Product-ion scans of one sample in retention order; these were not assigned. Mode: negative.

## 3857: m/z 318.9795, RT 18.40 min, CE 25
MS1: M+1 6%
(118.9924,40)
(150.9386,2)
(168.9893,89)
(169.9927,4)
(202.0387,3)
(202.0788,100)
(202.1012,12)
(202.1081,5)
(202.1133,4)
(202.8875,2)
(318.9799,63)

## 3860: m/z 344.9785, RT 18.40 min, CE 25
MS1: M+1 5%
(202.0430,4)
(202.0788,100)
(202.1013,12)
(202.1073,5)
(202.1130,2)
(202.8861,4)

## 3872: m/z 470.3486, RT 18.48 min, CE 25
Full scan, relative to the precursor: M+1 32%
(202.0788,100)
(202.1009,11)
(202.1075,6)
(202.8882,3)
(281.2487,36)
(282.2524,5)

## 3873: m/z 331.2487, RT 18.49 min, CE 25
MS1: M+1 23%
(202.0437,6)
(202.0788,100)
(202.1013,12)
(202.1074,7)
(202.1198,3)
(202.8894,3)
(215.1292,2)
(331.2490,35)

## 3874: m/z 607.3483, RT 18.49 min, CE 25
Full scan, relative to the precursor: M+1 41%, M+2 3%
(202.0321,3)
(202.0432,5)
(202.0788,100)
(202.1012,9)
(202.1077,5)
(202.8879,5)
(607.3505,16)

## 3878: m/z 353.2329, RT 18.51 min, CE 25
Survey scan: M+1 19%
(115.0397,4)
(146.9386,2)
(202.0504,6)
(202.0788,100)
(202.1010,10)
(202.1074,4)
(202.1138,3)
(353.2333,10)

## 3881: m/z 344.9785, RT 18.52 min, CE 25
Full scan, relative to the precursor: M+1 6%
(202.0504,6)
(202.0788,100)
(202.1012,10)
(202.1075,4)
(202.8876,4)

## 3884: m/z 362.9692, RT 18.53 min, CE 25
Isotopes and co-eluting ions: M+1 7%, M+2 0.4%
(118.9924,21)
(168.9894,59)
(201.0709,3)
(202.0386,2)
(202.0432,5)
(202.0788,100)
(202.1010,9)
(202.1079,5)
(202.8877,2)
(318.9796,50)
(319.9827,4)

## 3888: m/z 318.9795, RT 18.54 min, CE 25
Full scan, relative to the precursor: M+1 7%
(118.9923,38)
(168.9893,100)
(202.0788,57)
(202.1010,6)
(202.1074,3)
(202.1146,3)
(318.9797,64)

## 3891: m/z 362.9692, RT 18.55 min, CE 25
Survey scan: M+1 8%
(118.9924,15)
(168.9893,44)
(202.0788,100)
(202.1012,12)
(202.1138,4)
(318.9797,33)

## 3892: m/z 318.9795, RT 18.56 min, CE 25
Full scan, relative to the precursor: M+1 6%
(118.9923,36)
(168.9893,100)
(169.9928,6)
(202.0788,99)
(202.1012,11)
(202.1074,5)
(202.1136,3)
(202.8871,2)
(318.9798,71)

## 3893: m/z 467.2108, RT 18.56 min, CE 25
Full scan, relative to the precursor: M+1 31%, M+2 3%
(96.9598,22)
(202.0499,8)
(202.0788,100)
(202.1012,11)
(202.1142,4)
(202.8874,3)
(467.2124,7)

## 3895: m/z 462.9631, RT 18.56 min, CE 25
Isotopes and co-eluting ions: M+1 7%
(202.0499,7)
(202.0788,100)
(202.1011,10)
(202.1137,3)
(418.9752,3)

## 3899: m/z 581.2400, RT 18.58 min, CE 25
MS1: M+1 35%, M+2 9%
(202.0438,7)
(202.0788,100)
(202.1011,10)
(202.1077,5)
(202.8873,3)
(239.1192,3)
(241.1351,3)
(372.2080,3)

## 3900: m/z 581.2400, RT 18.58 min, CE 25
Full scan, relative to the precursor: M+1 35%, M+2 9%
(202.0443,5)
(202.0500,6)
(202.0788,100)
(202.1010,9)
(202.1076,5)
(202.8888,3)
(239.1195,3)
(241.1342,3)
(493.2619,9)
(494.2652,9)
(537.2524,5)
(538.2558,7)
(581.2422,8)

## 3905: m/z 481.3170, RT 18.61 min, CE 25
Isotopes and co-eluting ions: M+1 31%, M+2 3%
(202.0443,5)
(202.0498,5)
(202.0788,100)
(202.1012,10)
(202.1073,5)
(202.1198,2)
(481.3188,4)

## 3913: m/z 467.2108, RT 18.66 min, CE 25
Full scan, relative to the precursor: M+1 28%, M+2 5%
(96.9597,24)
(202.0445,4)
(202.0499,7)
(202.0788,100)
(202.1011,10)
(202.1145,2)
(202.8876,3)
(467.2119,8)

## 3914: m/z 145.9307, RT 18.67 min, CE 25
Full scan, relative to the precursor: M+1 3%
(83.0499,100)
(100.9332,70)
(101.0607,92)
(131.0317,44)

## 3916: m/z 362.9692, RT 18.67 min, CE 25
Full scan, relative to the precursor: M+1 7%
(118.9923,16)
(168.9893,58)
(202.0501,7)
(202.0788,100)
(202.1012,11)
(202.1075,5)
(202.1136,5)
(202.8887,3)
(318.9798,47)
(319.9827,2)

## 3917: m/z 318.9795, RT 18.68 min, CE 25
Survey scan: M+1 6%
(118.9923,38)
(168.9893,100)
(202.0788,65)
(202.1012,7)
(202.1074,4)
(202.1136,3)
(318.9798,75)

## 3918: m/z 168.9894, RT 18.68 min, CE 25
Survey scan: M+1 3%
(95.1067,2)
(147.1903,2)
(150.9300,3)
(150.9378,4)
(168.9894,100)

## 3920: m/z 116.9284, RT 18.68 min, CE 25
(73.0290,15)
(99.0084,1)
(99.9255,42)
(116.9282,100)

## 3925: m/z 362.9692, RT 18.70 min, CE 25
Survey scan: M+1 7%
(118.9923,13)
(168.9893,35)
(202.0788,100)
(202.1012,10)
(202.1145,3)
(202.8870,3)
(318.9800,27)
(319.9823,3)

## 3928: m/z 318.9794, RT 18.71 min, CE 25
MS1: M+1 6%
(118.9923,36)
(150.9423,2)
(168.9893,97)
(169.9928,4)
(202.0788,100)
(202.1010,10)
(202.1074,5)
(202.1136,4)
(202.8872,3)
(318.9799,63)

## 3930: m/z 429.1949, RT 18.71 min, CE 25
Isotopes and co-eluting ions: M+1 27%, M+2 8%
(96.9597,2)
(202.0394,3)
(202.0424,3)
(202.0788,100)
(202.1010,9)
(202.1078,5)
(202.1127,2)
(202.8874,3)
(429.1959,17)

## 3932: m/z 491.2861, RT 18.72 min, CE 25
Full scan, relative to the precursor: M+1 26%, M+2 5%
(113.0242,2)
(202.0788,100)
(202.1010,9)
(202.1078,5)
(491.2873,11)

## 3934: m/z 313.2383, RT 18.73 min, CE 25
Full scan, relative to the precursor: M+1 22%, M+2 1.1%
(201.0710,2)
(202.0504,8)
(202.0788,100)
(202.1011,10)
(295.2278,3)
(313.2384,58)

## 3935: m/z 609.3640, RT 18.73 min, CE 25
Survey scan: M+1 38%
(150.9366,2)
(202.0499,9)
(202.0788,100)
(202.1011,10)
(202.1143,3)
(609.3651,5)

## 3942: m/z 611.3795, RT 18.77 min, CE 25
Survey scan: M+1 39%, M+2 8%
(75.0085,1)
(113.0244,2)
(202.0444,2)
(202.0501,3)
(202.0788,52)
(202.1010,5)
(202.1074,2)
(202.8867,1)
(611.3794,100)

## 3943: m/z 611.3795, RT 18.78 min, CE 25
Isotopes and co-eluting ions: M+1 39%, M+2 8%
(202.0441,5)
(202.0500,7)
(202.0788,100)
(202.1010,10)
(202.1074,4)
(202.8858,2)
(611.3795,71)

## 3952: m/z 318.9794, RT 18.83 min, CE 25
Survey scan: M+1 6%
(118.9923,37)
(168.9893,100)
(202.0788,58)
(202.1009,6)
(202.1075,3)
(318.9797,96)

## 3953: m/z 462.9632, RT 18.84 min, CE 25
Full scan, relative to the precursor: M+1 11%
(202.0788,100)
(202.1011,9)
(202.1074,5)
(202.8897,3)

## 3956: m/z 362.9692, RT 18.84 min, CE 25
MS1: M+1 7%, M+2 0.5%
(118.9924,19)
(168.9893,57)
(202.0501,10)
(202.0788,100)
(202.1010,8)
(202.1136,3)
(202.8870,3)
(318.9796,49)
(319.9820,2)

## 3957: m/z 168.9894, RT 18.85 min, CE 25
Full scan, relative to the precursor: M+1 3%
(54.9036,2)
(61.0541,2)
(71.0407,2)
(88.9825,2)
(90.8947,2)
(98.9994,2)
(102.0520,2)
(150.9366,3)
(165.9468,2)
(168.9893,100)

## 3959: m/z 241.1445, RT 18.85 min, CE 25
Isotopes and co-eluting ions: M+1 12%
(197.1547,25)
(202.0387,4)
(202.0424,3)
(202.0503,7)
(202.0788,100)
(202.1011,10)
(202.1074,4)
(202.1135,3)
(241.1445,8)

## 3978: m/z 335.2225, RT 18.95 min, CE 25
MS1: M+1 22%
(202.0385,4)
(202.0432,2)
(202.0500,8)
(202.0788,100)
(202.1012,9)
(202.1136,3)
(335.2227,4)

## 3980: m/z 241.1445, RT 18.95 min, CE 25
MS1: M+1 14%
(197.1547,17)
(202.0503,7)
(202.0788,100)
(202.1011,9)
(202.1074,5)
(202.1140,3)
(241.1449,5)

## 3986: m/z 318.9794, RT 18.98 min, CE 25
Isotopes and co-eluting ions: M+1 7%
(118.9923,41)
(168.9893,100)
(202.0497,4)
(202.0788,63)
(202.1012,8)
(318.9797,65)

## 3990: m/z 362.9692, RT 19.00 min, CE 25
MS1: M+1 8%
(118.9923,18)
(168.9893,58)
(202.0788,100)
(202.1010,12)
(202.1075,4)
(202.8887,3)
(318.9797,46)
(319.9834,3)

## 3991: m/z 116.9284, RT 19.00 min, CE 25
(73.0291,18)
(99.0083,2)
(99.9255,55)
(116.9282,100)

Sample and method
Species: Homo sapiens
Instrument: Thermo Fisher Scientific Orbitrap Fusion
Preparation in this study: Milk and stool extracted with ice-cold methanol (stool in methanol:water 1:1, bead-beaten), diluted 1:10; reversed-phase Luna C18 LC, Orbitrap Fusion, positive and negative mode, 120,000 resolution.
Clinical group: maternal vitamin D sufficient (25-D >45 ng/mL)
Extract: methanol
Material: infant stool
This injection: chromatography: Reversed phase; Phenomenex Luna C18 (100 mm x 1 mm, 3-micron, 100 angstrom Pore); sample source: Infant Stool MS Ionization
Study: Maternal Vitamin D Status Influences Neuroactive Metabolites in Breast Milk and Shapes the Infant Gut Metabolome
